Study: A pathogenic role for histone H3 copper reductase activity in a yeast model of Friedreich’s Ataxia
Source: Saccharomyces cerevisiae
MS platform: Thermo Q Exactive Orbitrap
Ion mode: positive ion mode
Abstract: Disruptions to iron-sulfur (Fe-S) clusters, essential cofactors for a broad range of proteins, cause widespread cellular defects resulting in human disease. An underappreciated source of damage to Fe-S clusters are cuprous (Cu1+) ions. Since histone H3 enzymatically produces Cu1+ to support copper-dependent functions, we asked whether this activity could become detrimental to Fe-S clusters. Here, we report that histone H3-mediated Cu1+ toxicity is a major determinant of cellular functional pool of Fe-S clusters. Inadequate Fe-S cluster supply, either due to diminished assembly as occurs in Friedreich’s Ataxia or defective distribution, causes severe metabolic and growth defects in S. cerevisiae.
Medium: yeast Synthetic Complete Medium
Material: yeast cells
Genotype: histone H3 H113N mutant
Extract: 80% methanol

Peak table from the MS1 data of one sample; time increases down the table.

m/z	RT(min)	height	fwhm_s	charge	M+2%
291.0490	3.96	1.4e5	17	-	-
160.0428	3.96	1.3e5	64	-	-
200.0920	3.96	1.3e5	83	-	-
409.2187	3.96	1.2e5	24	-	-
163.0796	3.96	1.1e5	14	-	-
252.1833	3.96	1.1e5	17	-	-
98.0235	3.96	9.7e4	17	-	-
463.2214	3.96	9.2e4	26	-	-
449.3970	3.96	9.0e4	20	-	-
456.1834	3.96	8.4e4	17	-	-
90.0919	3.96	5.8e4	26	-	-
373.2809	4.00	9.2e5	15	1	-
326.1822	4.00	5.3e5	29	1	-
220.1520	4.00	3.9e5	20	-	-
227.0850	4.00	2.4e5	26	-	-
220.1267	4.00	2.4e5	12	-	-
146.1178	4.00	2.1e5	20	-	-
185.0924	4.00	1.7e5	54	-	-
457.2325	4.00	1.7e5	26	-	-
566.1930	4.00	1.5e5	23	-	-
241.1159	4.00	1.4e5	38	-	-
146.0272	4.00	1.4e5	50	-	-
390.2232	4.00	1.2e5	17	-	-
299.2329	4.00	1.1e5	32	-	-
220.1323	4.00	1.1e5	23	-	-
423.0957	4.00	1.1e5	17	-	-
186.2220	4.00	8.5e4	32	-	-
166.1458	4.05	5.2e5	14	-	-
188.1285	4.05	4.0e5	37	-	-
320.0965	4.05	3.9e5	20	-	-
478.1468	4.05	3.6e5	22	-	-
250.0509	4.05	3.4e5	31	-	-
220.1552	4.05	2.9e5	38	-	-
91.0540	4.05	2.5e5	11	-	-
248.1854	4.05	2.2e5	11	-	-
120.0752	4.05	2.1e5	28	-	-
268.1179	4.05	2.1e5	40	-	-
318.1659	4.05	1.6e5	46	-	-
262.1186	4.05	1.4e5	20	-	-
212.0133	4.05	1.4e5	37	-	-
184.1179	4.05	1.3e5	22	-	-
104.0612	4.05	1.3e5	14	-	-
416.2058	4.05	1.3e5	14	-	-
186.0761	4.05	1.2e5	23	-	-
299.1349	4.05	1.2e5	22	-	-
287.1171	4.10	9.6e5	14	-	-
259.1190	4.10	6.1e5	17	1	-
245.0772	4.10	4.2e5	14	-	-
356.1925	4.10	4.0e5	25	-	-
418.1721	4.10	3.7e5	20	-	-
275.0748	4.10	2.9e5	20	-	-
113.0350	4.10	2.5e5	14	-	-
317.1818	4.10	2.4e5	43	-	-
227.1754	4.10	2.3e5	40	-	-
120.0991	4.10	2.2e5	25	-	-
212.1288	4.10	2.2e5	23	-	-
268.1263	4.10	2.1e5	26	-	-
193.1315	4.10	1.8e5	22	-	-
406.2196	4.10	1.7e5	20	-	-
233.1132	4.10	1.6e5	70	-	-
411.2233	4.10	1.5e5	28	-	-
173.0924	4.10	1.3e5	90	-	-
272.0891	4.10	1.3e5	11	-	-
289.1867	4.10	1.1e5	14	-	-
328.1515	4.10	9.5e4	89	-	-
306.1659	4.10	7.2e4	34	-	-
203.1027	4.14	1.5e6	48	-	-
205.1184	4.14	1.3e6	26	1	72
234.0770	4.14	1.2e6	28	-	-
166.1035	4.14	9.7e5	14	-	-
166.0697	4.14	9.4e5	11	-	-
166.1000	4.14	9.2e5	14	-	-
220.1367	4.14	6.6e5	58	-	-
175.1189	4.14	3.3e5	51	-	-
247.0921	4.14	2.5e5	22	-	-
456.3178	4.14	2.2e5	20	-	-
548.2971	4.14	2.1e5	31	-	-
209.1037	4.14	2.0e5	11	-	-
108.0448	4.14	1.9e5	17	-	-
448.1764	4.14	1.7e5	14	-	-
368.1812	4.14	1.6e5	22	-	-
415.1713	4.14	1.1e5	31	-	-
315.1743	4.14	9.3e4	25	-	-
228.1231	4.14	8.6e4	55	-	-
341.1816	4.14	7.6e4	40	-	-
166.1160	4.19	1.5e6	14	-	-
166.0559	4.19	1.4e6	22	1	-
131.0493	4.19	1.4e6	17	1	-
166.0958	4.19	1.3e6	20	-	-
354.2020	4.19	8.7e5	17	1	-
190.0864	4.19	7.2e5	22	-	-
269.0743	4.19	7.0e5	17	-	-
120.0958	4.19	6.9e5	20	-	-
107.0496	4.19	5.7e5	20	-	-
329.1818	4.19	4.9e5	28	-	-
259.0689	4.19	4.9e5	17	-	-
204.0867	4.19	4.9e5	37	-	-
120.0775	4.19	4.7e5	14	-	-
120.1158	4.19	4.7e5	14	-	-
143.1181	4.19	4.6e5	17	-	-
